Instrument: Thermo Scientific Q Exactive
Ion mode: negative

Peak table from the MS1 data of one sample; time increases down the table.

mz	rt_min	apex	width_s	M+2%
357.938	1.52	5.4e4	9	-
237.950	1.52	5.0e4	23	-
194.855	1.52	5.0e4	13	-
304.086	1.52	4.4e4	7	-
103.015	1.53	1.2e5	5	-
72.009	1.55	6.5e4	38	-
209.934	1.74	4.6e4	27	-
208.934	1.75	4.2e5	30	-
210.931	1.75	1.7e5	28	-
80.917	1.77	1.1e5	81	-
286.912	1.77	5.9e4	29	-
254.882	1.77	4.0e4	36	-
232.924	1.79	6.1e4	29	-
252.884	1.84	4.0e4	37	-
250.981	1.87	8.9e4	30	-
173.957	1.92	5.3e4	60	-
174.954	1.92	3.8e4	49	-
148.906	1.93	6.8e4	25	-
221.030	1.96	3.6e4	52	-
298.943	1.97	2.7e5	8	-
98.949	1.98	8.2e4	10	-
489.277	2.00	1.4e5	10	-
473.282	2.01	2.0e5	9	-
309.174	2.06	1.0e5	8	-
474.285	2.06	6.3e4	9	-
98.956	2.06	4.2e4	9	-
337.205	2.06	3.7e4	9	-
250.145	2.07	1.2e5	9	-
218.979	2.07	7.9e4	8	-
200.986	2.07	5.7e4	9	-
547.282	2.07	5.1e4	7	-
187.007	2.07	4.6e4	8	-
339.200	2.08	4.0e5	7	5
353.200	2.08	4.9e4	8	-
172.991	2.09	1.4e5	9	-
328.065	2.09	4.8e4	7	-
176.909	2.09	4.0e4	9	-
215.997	2.09	4.0e4	9	-
297.153	2.10	3.8e5	8	4
315.137	2.10	2.1e5	7	-
158.987	2.10	5.6e4	7	-
485.133	2.10	4.6e4	7	-
281.134	2.10	4.0e4	8	-
499.149	2.10	4.0e4	7	-
118.918	2.12	8.0e4	28	-
179.038	2.13	4.0e5	47	-
283.110	2.13	1.6e5	7	-
156.012	2.17	7.2e4	10	-
229.958	2.17	4.4e4	11	-
213.964	2.18	1.7e5	10	9
300.870	2.19	5.3e4	21	-
243.992	2.22	9.6e4	10	-
239.013	2.23	5.3e4	8	-
194.906	2.28	1.2e5	55	-
239.129	2.29	5.8e4	7	-
321.220	2.30	1.5e5	6	-
165.979	2.31	3.0e5	8	-
248.080	2.32	1.7e5	6	-
126.953	2.32	7.6e4	10	-
249.032	2.33	4.1e4	6	-
94.951	2.38	4.3e4	19	-
339.326	2.39	8.1e4	6	-
367.358	2.39	3.8e4	6	-
246.008	2.40	2.0e5	12	-
327.233	2.40	1.3e5	6	-
91.022	2.41	1.8e5	2	-
82.954	2.41	1.2e5	9	-
134.894	2.42	7.3e4	27	-
84.951	2.42	4.7e4	6	-
73.029	2.43	3.4e5	58	-
303.233	2.43	3.3e5	6	-
137.024	2.43	8.3e4	14	-
95.010	2.43	4.6e4	5	-
309.279	2.43	4.4e4	4	-
329.248	2.43	3.7e4	6	-
297.280	2.44	6.3e4	6	-
167.836	2.44	4.4e4	18	-
379.252	2.45	2.2e5	5	-
567.535	2.45	1.7e5	3	-
238.941	2.45	4.0e4	3	-
343.285	2.46	2.4e5	6	12
265.157	2.46	1.1e5	5	-
968.222	2.46	7.5e4	6	56
915.598	2.46	6.5e4	8	-
197.093	2.46	3.7e4	53	-
529.852	2.47	5.2e4	6	-
329.269	2.47	4.8e4	4	-
160.914	2.47	4.5e4	9	-
327.181	2.47	4.1e4	5	-
76.970	2.48	3.7e5	30	-
539.503	2.48	3.1e5	5	-
773.587	2.48	1.3e5	7	18
501.431	2.48	1.2e5	6	-
431.139	2.48	1.1e5	8	-
267.232	2.48	7.6e4	6	-
895.205	2.48	6.2e4	6	-
301.238	2.48	5.6e4	5	-
357.938	2.48	4.3e4	12	-
99.926	2.48	3.9e4	13	-
511.472	2.49	3.5e5	5	-
351.221	2.49	3.3e5	6	-
129.092	2.49	1.1e5	73	-
258.239	2.49	7.6e4	4	-
393.241	2.49	6.6e4	7	-
226.061	2.49	4.3e4	12	-
393.267	2.49	3.9e4	2	-
711.288	2.49	3.9e4	6	-
875.535	2.49	3.7e4	4	-
739.478	2.49	3.7e4	6	-
417.904	2.49	3.6e4	12	-
253.217	2.50	2.9e5	5	-
74.990	2.50	1.2e5	7	-
823.739	2.50	6.0e4	6	-
277.217	2.50	5.6e4	4	-
529.075	2.50	5.4e4	7	-
916.600	2.50	4.9e4	7	-
253.075	2.50	3.7e4	9	-
746.167	2.51	1.5e5	6	34
820.186	2.51	1.2e5	6	44
894.204	2.51	1.0e5	7	-
891.530	2.51	7.7e4	5	-
138.056	2.51	7.7e4	7	-
532.471	2.51	7.0e4	7	-
533.420	2.51	6.9e4	5	-
669.530	2.51	6.4e4	7	-
118.004	2.51	6.3e4	204	-
209.129	2.51	5.8e4	6	-
824.742	2.51	5.7e4	4	-
527.446	2.51	5.7e4	7	-
613.504	2.51	5.6e4	4	-
309.170	2.51	4.6e4	6	-
557.493	2.51	4.0e4	6	-
155.082	2.51	3.9e4	69	-
564.894	2.51	3.9e4	5	-
295.085	2.51	3.8e4	12	-
897.183	2.51	3.8e4	2	-
817.211	2.51	3.6e4	6	-
182.046	2.52	3.0e5	8	-
496.972	2.52	9.7e4	6	-
621.473	2.52	9.5e4	8	-
571.457	2.52	8.2e4	7	-
498.969	2.52	8.1e4	7	-
671.547	2.52	7.8e4	8	-
711.447	2.52	6.4e4	7	-
177.996	2.52	5.9e4	9	-
98.949	2.52	5.8e4	3	-
145.040	2.52	5.5e4	10	-
500.966	2.52	5.3e4	6	-
107.050	2.52	5.1e4	7	-
215.837	2.52	4.8e4	11	-
494.975	2.52	4.8e4	6	-
221.986	2.52	4.3e4	8	-
743.193	2.52	4.0e4	6	-
337.236	2.52	3.9e4	5	-
138.953	2.52	3.7e4	12	-
655.551	2.53	2.3e5	7	-
701.557	2.53	2.2e5	8	-
697.291	2.53	1.9e5	7	-
301.217	2.53	1.6e5	9	-
672.148	2.53	1.1e5	5	44
698.285	2.53	1.1e5	5	-
585.328	2.53	9.4e4	6	-
532.930	2.53	9.2e4	4	-
598.130	2.53	8.9e4	6	-
339.927	2.53	8.9e4	11	-
530.933	2.53	8.7e4	6	-
822.165	2.53	6.4e4	6	50
505.105	2.53	5.7e4	5	-
391.288	2.53	4.7e4	28	-
896.183	2.53	4.1e4	7	-
463.011	2.53	3.8e4	6	-
445.084	2.54	2.3e5	11	-
729.588	2.54	1.2e5	8	-
238.942	2.54	1.1e5	7	-
164.973	2.54	1.0e5	10	-
748.147	2.54	8.8e4	6	-
254.030	2.54	7.8e4	5	-
163.040	2.54	7.1e4	6	-
106.041	2.54	6.4e4	55	-
534.927	2.54	5.7e4	5	-
313.238	2.54	5.6e4	4	-
277.181	2.54	5.3e4	5	-
641.536	2.54	5.0e4	8	-
163.061	2.54	5.0e4	9	-
94.951	2.54	4.7e4	10	-
171.012	2.54	4.2e4	11	-
566.891	2.54	4.2e4	5	-
824.144	2.54	4.1e4	6	-
100.933	2.54	3.8e4	3	-
239.201	2.54	3.6e4	6	-
595.541	2.55	1.1e5	5	-
132.045	2.55	1.0e5	40	-
235.181	2.55	5.8e4	13	-
201.149	2.55	3.7e4	5	-
297.243	2.56	4.1e5	5	-
233.154	2.56	4.0e5	6	-
213.186	2.56	1.6e5	5	-
149.024	2.56	1.4e5	7	-
524.111	2.56	6.3e4	8	-
239.023	2.56	5.3e4	10	-
537.147	2.56	3.9e4	3	-
431.086	2.57	3.9e5	6	18
236.105	2.57	1.8e5	6	-
251.013	2.57	1.5e5	9	-
221.155	2.57	1.4e5	7	-
207.166	2.57	1.2e5	2	-
674.128	2.57	9.9e4	6	-
505.176	2.57	9.0e4	6	-
191.107	2.57	6.9e4	27	-
623.573	2.57	5.1e4	5	-
749.147	2.57	5.0e4	6	-
167.043	2.57	4.2e4	14	-
407.257	2.57	4.0e4	5	-
655.421	2.57	3.9e4	5	-
356.171	2.58	3.7e5	5	-
443.247	2.58	3.1e5	6	11
154.014	2.58	2.7e5	14	-
390.240	2.58	6.8e4	6	-
253.123	2.58	6.6e4	5	-
637.173	2.58	4.9e4	4	-
156.066	2.58	4.4e4	5	-
387.061	2.58	4.3e4	6	-
291.196	2.59	2.0e5	6	-
250.145	2.59	1.2e5	8	-
537.201	2.59	9.0e4	5	-
600.109	2.59	8.2e4	5	-
120.020	2.59	5.9e4	58	-
368.317	2.59	4.5e4	7	-
168.037	2.59	3.7e4	5	-
357.068	2.60	2.1e5	7	21
501.415	2.60	1.6e5	6	-
331.041	2.60	1.5e5	5	-
481.201	2.60	6.9e4	6	-
676.107	2.60	6.0e4	4	-
750.126	2.60	5.8e4	5	48
295.228	2.60	5.1e4	8	-
675.129	2.60	4.0e4	7	-
74.990	2.61	2.2e5	3	-
124.984	2.61	8.6e4	16	-
487.400	2.61	5.2e4	6	-
237.950	2.61	3.7e4	7	-
396.348	2.62	3.7e5	6	-
313.254	2.62	1.9e5	4	-
110.975	2.62	1.8e5	11	-
221.082	2.62	1.5e5	5	-
450.092	2.62	1.1e5	6	-
86.025	2.62	9.8e4	72	-
247.170	2.62	8.0e4	4	-
510.059	2.62	7.3e4	6	-
96.960	2.62	5.2e4	26	-
110.024	2.62	4.0e4	9	-
225.007	2.63	3.3e5	11	-
473.384	2.63	3.2e5	7	-
138.019	2.63	3.2e5	72	-
269.212	2.63	2.8e5	5	-
283.080	2.63	1.9e5	7	-
242.176	2.63	1.7e5	5	-
436.040	2.63	1.2e5	3	-
526.090	2.63	1.1e5	4	-
376.074	2.63	7.9e4	2	-
226.007	2.63	7.3e4	2	-
327.094	2.63	6.9e4	4	-
227.004	2.63	4.9e4	10	-
190.948	2.63	4.8e4	3	-
301.041	2.63	3.7e4	4	-
74.990	2.63	4.1e5	2	-
387.097	2.63	3.9e5	13	34
92.021	2.63	1.9e5	3	-
150.009	2.63	1.9e5	13	-
317.072	2.63	1.9e5	3	-
267.054	2.63	1.3e5	5	-
369.051	2.63	1.1e5	3	-
164.035	2.63	1.1e5	5	-
250.019	2.63	1.0e5	18	-
270.215	2.63	8.9e4	3	-
416.022	2.63	7.7e4	4	-
220.147	2.63	7.6e4	8	-
505.051	2.63	7.2e4	4	-
237.044	2.63	7.2e4	7	-
156.005	2.63	5.8e4	69	-
169.833	2.63	5.3e4	5	-
148.040	2.63	5.2e4	18	-
373.275	2.63	5.1e4	5	-
75.962	2.63	4.8e4	4	-
523.061	2.63	4.4e4	5	-
94.951	2.63	3.9e4	5	-
241.039	2.64	3.2e5	7	-
225.062	2.64	3.2e5	14	-
267.090	2.64	2.5e5	27	-
281.106	2.64	2.1e5	6	-
179.035	2.64	2.0e5	2	-
249.026	2.64	1.9e5	21	-
93.001	2.64	1.9e5	6	-
431.032	2.64	1.6e5	3	-
613.540	2.64	1.5e5	4	-
463.095	2.64	1.3e5	5	-
91.957	2.64	1.2e5	5	-
507.084	2.64	1.0e5	7	-
449.043	2.64	1.0e5	3	-
377.039	2.64	7.9e4	3	-
557.478	2.64	5.1e4	3	-
76.970	2.65	3.9e5	15	-
404.301	2.65	3.8e5	6	-
226.024	2.65	2.4e5	2	-
498.274	2.65	2.3e5	5	-
521.082	2.65	2.1e5	6	31
211.134	2.65	1.7e5	8	-
185.154	2.65	1.6e5	5	-
423.305	2.65	1.3e5	3	-
467.243	2.65	1.0e5	5	-
284.420	2.65	6.7e4	9	-
471.254	2.65	6.6e4	2	-
521.170	2.66	2.5e5	6	-
257.239	2.66	2.0e5	3	-
167.020	2.66	1.7e5	5	-
224.165	2.66	1.2e5	6	-
299.259	2.66	1.1e5	5	-
524.269	2.66	1.0e5	10	-
150.056	2.66	1.0e5	4	-
457.225	2.66	9.6e4	6	-
436.245	2.66	8.5e4	3	-
493.032	2.66	8.4e4	2	-
156.963	2.66	8.3e4	3	-
391.073	2.66	8.1e4	4	-
136.026	2.66	4.9e4	8	-
641.572	2.66	3.8e4	4	-
401.291	2.67	4.0e5	8	-
110.975	2.67	3.6e5	8	-
421.308	2.67	2.8e5	6	-
400.306	2.67	2.6e5	8	-
225.031	2.67	2.5e5	8	-
431.337	2.67	2.5e5	8	-
179.035	2.67	2.2e5	3	-
539.251	2.67	2.1e5	5	-
253.075	2.67	1.8e5	3	-
448.327	2.67	1.8e5	4	-
312.900	2.67	1.4e5	3	-
415.306	2.67	1.2e5	5	-
393.029	2.67	1.0e5	6	-
305.024	2.67	9.9e4	5	-
302.165	2.67	4.8e4	3	-
300.026	2.68	3.4e5	7	-
357.014	2.68	1.6e5	11	-
722.597	2.68	1.3e5	3	-
302.169	2.68	1.3e5	5	-
237.149	2.68	8.7e4	3	-
122.975	2.68	5.9e4	7	-
119.976	2.68	4.3e4	3	-
100.933	2.68	4.2e4	7	-
694.567	2.69	2.6e5	5	-
567.402	2.69	2.5e5	4	-
215.014	2.69	2.0e5	6	-
539.371	2.69	1.7e5	4	-
100.985	2.69	1.3e5	5	-
125.899	2.69	1.1e5	3	-
401.087	2.69	9.2e4	4	-
791.551	2.69	5.9e4	7	-
389.076	2.70	3.7e5	6	-
115.920	2.70	3.2e5	12	-
116.928	2.70	3.0e5	8	-
597.367	2.70	2.4e5	5	-
569.336	2.70	2.3e5	7	-
361.044	2.70	2.3e5	9	-
96.977	2.70	2.2e5	22	-
100.737	2.70	2.0e5	8	-
412.218	2.70	1.7e5	3	-
377.281	2.70	1.4e5	8	-
402.294	2.70	1.2e5	4	-
393.525	2.70	8.2e4	5	-
420.250	2.70	5.5e4	8	-
763.519	2.70	4.7e4	7	-
243.053	2.71	4.1e5	7	-
283.414	2.71	3.6e5	6	-
479.126	2.71	3.2e5	6	-
372.275	2.71	3.0e5	8	-
269.248	2.71	2.6e5	8	-
666.535	2.71	1.9e5	4	-
227.022	2.71	1.7e5	5	-
75.145	2.71	1.3e5	7	-
119.947	2.71	1.2e5	4	-
397.280	2.71	1.2e5	5	-
240.936	2.71	1.1e5	6	-
352.213	2.71	1.1e5	8	-
393.527	2.71	5.8e4	6	-
99.926	2.71	5.1e4	4	-
77.453	2.71	4.6e4	8	-
72.255	2.71	4.1e4	8	-
373.260	2.72	3.6e5	7	-
110.958	2.72	2.6e5	11	-
130.944	2.72	1.5e5	10	-
240.938	2.72	7.1e4	6	-
250.002	2.72	6.3e4	10	-
94.083	2.72	4.2e4	6	-
226.028	2.73	2.3e5	8	-
429.194	2.73	1.7e5	7	-
163.896	2.73	1.3e5	3	-
405.312	2.73	1.2e5	7	-
300.080	2.73	1.2e5	4	-
241.175	2.73	1.1e5	7	-
225.032	2.74	3.5e5	9	-
